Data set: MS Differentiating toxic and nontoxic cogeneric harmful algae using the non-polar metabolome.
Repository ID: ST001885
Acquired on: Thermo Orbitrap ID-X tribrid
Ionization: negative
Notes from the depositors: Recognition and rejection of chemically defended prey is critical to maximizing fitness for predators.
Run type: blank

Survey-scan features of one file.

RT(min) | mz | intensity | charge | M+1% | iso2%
6.84 | 337.009 | 4.7e4 | - | - | -
6.84 | 793.030 | 4.7e4 | - | - | -
6.84 | 529.068 | 4.5e4 | - | - | -
6.84 | 503.015 | 4.5e4 | - | - | -
6.84 | 1680.371 | 4.4e4 | - | - | -
6.84 | 274.997 | 4.3e4 | - | - | -
6.84 | 545.026 | 4.2e4 | - | - | -
6.84 | 823.058 | 4.2e4 | - | - | -
6.84 | 691.057 | 4.2e4 | - | - | -
6.85 | 537.018 | 1.0e5 | - | - | -
6.85 | 569.022 | 9.8e4 | - | - | -
6.85 | 378.918 | 8.5e4 | - | - | -
6.85 | 314.078 | 7.7e4 | - | - | -
6.85 | 294.982 | 5.9e4 | - | - | -
6.85 | 515.052 | 5.9e4 | - | - | -
6.85 | 365.024 | 5.7e4 | - | - | -
6.85 | 709.011 | 5.2e4 | - | - | -
6.85 | 294.950 | 5.1e4 | - | - | -
6.85 | 231.005 | 5.1e4 | - | - | -
6.85 | 745.030 | 5.0e4 | - | - | -
6.85 | 319.038 | 4.9e4 | - | - | -
6.85 | 847.039 | 4.6e4 | - | - | -
6.85 | 400.985 | 4.5e4 | - | - | -
6.85 | 398.990 | 4.4e4 | - | - | -
6.85 | 229.010 | 4.4e4 | - | - | -
6.85 | 396.891 | 4.3e4 | - | - | -
6.85 | 379.020 | 4.2e4 | - | - | -
6.86 | 1636.394 | 9.7e4 | 1 | 76 | -
6.86 | 233.005 | 7.2e4 | - | - | -
6.86 | 240.060 | 6.3e4 | - | - | -
6.86 | 312.973 | 6.3e4 | - | - | -
6.86 | 202.994 | 4.3e4 | - | - | -
6.87 | 1731.384 | 1.0e5 | 1 | 126 | -
6.87 | 173.435 | 9.0e4 | - | - | -
6.87 | 1643.404 | 8.6e4 | 1 | 108 | -
6.87 | 429.017 | 7.5e4 | - | - | -
6.87 | 643.039 | 7.4e4 | - | - | -
6.87 | 356.998 | 7.3e4 | - | - | -
6.87 | 517.011 | 6.7e4 | - | - | -
6.87 | 463.003 | 6.5e4 | - | - | -
